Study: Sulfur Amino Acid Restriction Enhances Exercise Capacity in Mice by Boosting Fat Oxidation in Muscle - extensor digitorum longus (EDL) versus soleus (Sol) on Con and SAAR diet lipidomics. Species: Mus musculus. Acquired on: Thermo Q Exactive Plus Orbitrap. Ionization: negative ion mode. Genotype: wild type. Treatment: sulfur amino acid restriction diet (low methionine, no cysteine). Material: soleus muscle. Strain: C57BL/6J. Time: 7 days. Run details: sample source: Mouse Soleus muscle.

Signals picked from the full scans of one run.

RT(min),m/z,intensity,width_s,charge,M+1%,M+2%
14.26,854.547,8.9e4,8,-,-,-
14.26,724.615,8.7e4,21,-,-,-
14.28,804.293,5.4e5,11,1,38,-
14.28,421.330,5.0e5,10,1,29,-
14.28,830.591,4.6e5,13,1,61,16
14.28,661.614,3.7e5,14,1,50,-
14.28,916.605,3.5e5,24,1,49,-
14.28,930.583,3.1e5,10,1,79,-
14.28,672.498,2.7e5,8,1,28,-
14.28,824.536,2.7e5,10,1,50,43
14.28,822.526,2.3e5,10,1,48,-
14.28,847.530,1.4e5,8,-,-,-
14.28,559.437,1.2e5,15,-,-,-
14.28,851.554,8.6e4,6,-,-,-
14.28,607.566,6.8e4,14,-,-,-
14.30,593.442,4.8e5,10,1,49,13
14.30,915.598,2.4e5,11,-,-,-
14.30,842.548,2.0e5,10,-,-,-
14.30,339.125,1.9e5,11,-,-,-
14.30,291.160,1.4e5,8,-,-,-
14.30,969.609,9.2e4,7,-,-,-
14.33,800.582,3.9e5,10,1,57,-
14.33,854.592,3.8e5,10,1,49,22
14.33,589.557,1.4e5,15,1,38,-
14.33,637.470,1.4e5,11,-,-,-
14.33,920.540,1.2e5,8,-,-,-
14.33,247.170,1.0e5,13,-,-,-
14.33,844.551,1.0e5,6,-,-,-
14.33,229.969,8.3e4,27,-,-,-
14.33,815.627,7.1e4,7,-,-,-
14.33,416.022,7.1e4,24,-,-,-
14.35,654.569,1.8e5,10,1,49,-
14.35,627.549,1.5e5,11,-,-,-
14.35,932.598,1.5e5,20,1,64,-
14.35,719.655,1.4e5,24,1,63,-
14.35,466.309,6.7e4,8,-,-,-
14.37,744.556,2.9e5,11,1,47,-
14.37,365.342,2.8e5,17,1,37,-
14.37,802.596,2.6e5,11,-,-,-
14.37,819.342,2.0e5,11,-,-,-
14.37,791.632,1.9e5,18,-,-,-
14.37,719.616,1.4e5,17,-,-,-
14.37,607.604,9.7e4,10,-,-,-
14.37,587.386,8.6e4,6,-,-,-
14.37,793.628,8.6e4,7,-,-,-
14.37,289.032,8.2e4,24,-,-,-
14.37,916.566,6.9e4,7,-,-,-
14.40,804.577,4.2e5,11,1,52,-
14.40,826.595,3.5e5,11,1,50,-
14.40,817.849,2.1e5,13,-,-,-
14.40,886.581,9.9e4,8,-,-,-
14.40,232.975,6.9e4,27,-,-,-
14.42,982.598,4.2e5,11,1,54,17
14.42,876.551,4.1e5,13,1,48,36
14.42,690.510,2.3e5,11,1,33,-
14.42,639.484,1.9e5,10,1,42,-
14.42,635.599,1.6e5,13,-,-,-
14.42,903.568,1.6e5,10,1,47,-
14.42,563.468,1.5e5,8,-,-,-
14.42,680.317,1.4e5,11,-,-,-
14.42,773.533,9.7e4,6,-,-,-
14.42,794.329,9.7e4,22,-,-,-
14.42,958.551,8.6e4,8,-,-,-
14.42,776.617,8.5e4,15,-,-,-
14.42,918.553,6.8e4,7,-,-,-
14.44,550.390,4.1e5,10,1,38,-
14.44,874.596,3.0e5,13,1,50,-
14.44,786.279,1.5e5,10,-,-,-
14.44,689.584,1.1e5,14,-,-,-
14.44,856.611,7.2e4,6,-,-,-
14.49,629.458,3.6e5,21,1,51,-
14.49,201.802,2.3e5,43,-,-,-
14.49,381.229,1.7e5,10,-,-,-
14.49,479.447,1.4e5,17,-,-,-
14.49,728.354,1.0e5,6,-,-,-
14.49,302.987,8.6e4,14,-,-,-
14.51,910.519,5.4e5,8,1,56,18
14.51,876.611,2.8e5,10,1,58,-
14.51,858.526,2.7e5,10,1,54,-
14.51,223.028,2.4e5,15,-,-,-
14.51,803.629,2.3e5,10,-,-,-
14.51,273.135,2.3e5,29,-,-,-
14.51,728.522,2.3e5,10,1,48,-
14.51,744.592,2.2e5,15,-,-,-
14.51,809.511,2.2e5,10,-,-,-
14.51,671.585,1.9e5,15,1,44,-
14.51,292.025,1.8e5,284,-,-,-
14.51,611.411,1.1e5,11,-,-,-
14.51,761.934,8.9e4,25,-,-,-
14.51,211.134,8.0e4,45,-,-,-
14.54,804.472,5.6e5,10,1,49,47
14.54,831.491,2.7e5,10,1,50,-
14.54,503.265,2.7e5,8,-,-,-
14.54,449.254,2.5e5,14,-,-,-
14.54,846.528,2.3e5,11,-,-,-
14.54,481.426,1.9e5,18,-,-,-
14.54,598.274,1.8e5,10,-,-,-
14.54,250.054,1.7e5,7,-,-,-
14.54,353.200,1.7e5,8,-,-,-
14.54,983.875,1.6e5,17,1,78,-
